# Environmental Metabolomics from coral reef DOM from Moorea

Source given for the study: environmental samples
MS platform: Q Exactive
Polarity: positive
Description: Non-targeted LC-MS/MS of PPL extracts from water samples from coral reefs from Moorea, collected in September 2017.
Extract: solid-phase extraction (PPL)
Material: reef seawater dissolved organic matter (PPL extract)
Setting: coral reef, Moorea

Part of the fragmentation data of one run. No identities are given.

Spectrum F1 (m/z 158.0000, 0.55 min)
mz:125.0026 ab:100 / mz:106.9920 ab:40 / mz:97.0077 ab:42 / mz:78.9972 ab:8

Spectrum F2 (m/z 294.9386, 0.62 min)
mz:277.1440 ab:3 / mz:259.1342 ab:3 / mz:189.0911 ab:7 / mz:164.9208 ab:8 / mz:147.0801 ab:3 /
mz:126.8950 ab:15 / mz:124.8975 ab:26 / mz:82.9451 ab:35 / mz:80.9481 ab:100

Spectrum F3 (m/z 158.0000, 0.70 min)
mz:125.0026 ab:100 / mz:120.9809 ab:7 / mz:106.9920 ab:39 / mz:102.9703 ab:10 / mz:97.0077 ab:42 /
mz:84.9598 ab:45 / mz:78.9972 ab:7

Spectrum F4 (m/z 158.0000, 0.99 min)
mz:125.0027 ab:100 / mz:106.9921 ab:38 / mz:97.0078 ab:40 / mz:78.9973 ab:7

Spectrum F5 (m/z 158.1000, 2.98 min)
mz:158.0966 ab:100 / mz:148.0188 ab:1 / mz:143.0733 ab:1 / mz:125.0026 ab:29 / mz:106.9920 ab:11 /
mz:97.0077 ab:11 / mz:95.0856 ab:5 / mz:78.9973 ab:2

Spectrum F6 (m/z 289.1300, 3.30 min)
mz:242.9074 ab:23 / mz:237.9088 ab:25 / mz:220.9339 ab:35 / mz:166.0934 ab:5 / mz:121.1147 ab:5 /
mz:97.0636 ab:4 / mz:90.9767 ab:100 / mz:84.9597 ab:8

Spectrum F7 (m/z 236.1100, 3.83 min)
mz:159.0654 ab:100 / mz:117.0548 ab:4 / mz:87.0998 ab:12 / mz:86.0966 ab:24

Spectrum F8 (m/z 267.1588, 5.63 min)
mz:267.1569 ab:58 / mz:249.1485 ab:37 / mz:231.1382 ab:33 / mz:221.1540 ab:30 / mz:211.0972 ab:3 /
mz:203.1433 ab:100 / mz:193.0864 ab:5 / mz:185.1320 ab:8 / mz:179.1068 ab:3 / mz:177.1636 ab:4 /
mz:175.1483 ab:20 / mz:165.0912 ab:24 / mz:161.0962 ab:9 / mz:149.0964 ab:13 / mz:147.0805 ab:8 /
mz:145.1014 ab:4 / mz:135.1169 ab:3 / mz:135.0803 ab:6 / mz:133.1013 ab:5 / mz:123.0806 ab:3 /
mz:121.1013 ab:46 / mz:119.0855 ab:8 / mz:113.0599 ab:8 / mz:109.1013 ab:6 / mz:107.0857 ab:13 /
mz:105.0701 ab:3 / mz:93.0699 ab:5 / mz:83.0857 ab:3

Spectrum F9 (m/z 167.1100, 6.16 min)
mz:143.9969 ab:8 / mz:125.9862 ab:4 / mz:120.9808 ab:15 / mz:102.9703 ab:26 / mz:84.9598 ab:100

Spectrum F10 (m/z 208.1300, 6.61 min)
mz:208.1334 ab:12 / mz:167.0130 ab:3 / mz:162.0075 ab:6 / mz:143.9970 ab:51 / mz:135.0442 ab:8 /
mz:125.9864 ab:17 / mz:120.9810 ab:14 / mz:102.9704 ab:24 / mz:84.9599 ab:100

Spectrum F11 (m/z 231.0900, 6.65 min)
mz:231.0937 ab:100 / mz:171.0572 ab:17 / mz:143.0259 ab:2 / mz:125.0151 ab:2

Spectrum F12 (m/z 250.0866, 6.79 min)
mz:250.0864 ab:88 / mz:222.0916 ab:100

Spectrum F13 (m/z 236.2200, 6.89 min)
mz:191.1440 ab:4 / mz:159.0654 ab:100 / mz:117.0547 ab:3

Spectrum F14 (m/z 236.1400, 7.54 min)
mz:236.1436 ab:100 / mz:159.0653 ab:46 / mz:117.0546 ab:1

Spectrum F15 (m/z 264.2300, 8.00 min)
mz:264.2328 ab:43 / mz:219.1746 ab:100

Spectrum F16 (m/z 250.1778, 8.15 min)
mz:250.1789 ab:100 / mz:235.1366 ab:1

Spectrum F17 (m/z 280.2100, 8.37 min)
mz:220.0605 ab:100 / mz:219.0571 ab:51 / mz:202.0496 ab:9 / mz:201.0467 ab:4

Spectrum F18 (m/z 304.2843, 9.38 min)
mz:304.2830 ab:100 / mz:286.2759 ab:3 / mz:263.1432 ab:1 / mz:256.2636 ab:5 / mz:136.0969 ab:1 /
mz:122.0812 ab:1 / mz:118.0863 ab:27 / mz:102.0915 ab:4 / mz:100.0757 ab:7 / mz:88.0758 ab:2

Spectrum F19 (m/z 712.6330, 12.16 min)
mz:712.6334 ab:100 / mz:457.3770 ab:17 / mz:431.3607 ab:21 / mz:171.1501 ab:2 / mz:154.1230 ab:2

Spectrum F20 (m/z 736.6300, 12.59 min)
mz:736.6329 ab:100 / mz:457.3765 ab:19 / mz:455.3608 ab:21 / mz:171.1493 ab:1

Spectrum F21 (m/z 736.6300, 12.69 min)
mz:736.6332 ab:100 / mz:457.3768 ab:19 / mz:455.3611 ab:18

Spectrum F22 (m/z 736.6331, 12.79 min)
mz:736.6331 ab:100 / mz:457.3766 ab:17 / mz:455.3610 ab:18

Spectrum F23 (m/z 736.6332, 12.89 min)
mz:736.6332 ab:100 / mz:457.3767 ab:22 / mz:455.3609 ab:21 / mz:397.2003 ab:1

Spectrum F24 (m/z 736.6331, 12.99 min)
mz:736.6333 ab:100 / mz:457.3766 ab:22 / mz:455.3611 ab:23 / mz:397.1993 ab:1

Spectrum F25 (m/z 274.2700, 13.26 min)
mz:268.9135 ab:17 / mz:256.2651 ab:4 / mz:255.9443 ab:3 / mz:250.9392 ab:52 / mz:250.9026 ab:11 /
mz:250.8783 ab:5 / mz:242.9335 ab:3 / mz:240.9173 ab:4 / mz:232.9284 ab:100 / mz:224.9231 ab:12 /
mz:222.9450 ab:12 / mz:222.9074 ab:5 / mz:214.9187 ab:5 / mz:212.9218 ab:22 / mz:204.9330 ab:34 /
mz:194.9498 ab:5 / mz:194.9117 ab:19 / mz:186.9230 ab:4 / mz:182.9122 ab:4 / mz:176.9387 ab:20 /
mz:176.9023 ab:4 / mz:158.9291 ab:13 / mz:106.0863 ab:3 / mz:88.0759 ab:12 / mz:84.9599 ab:40
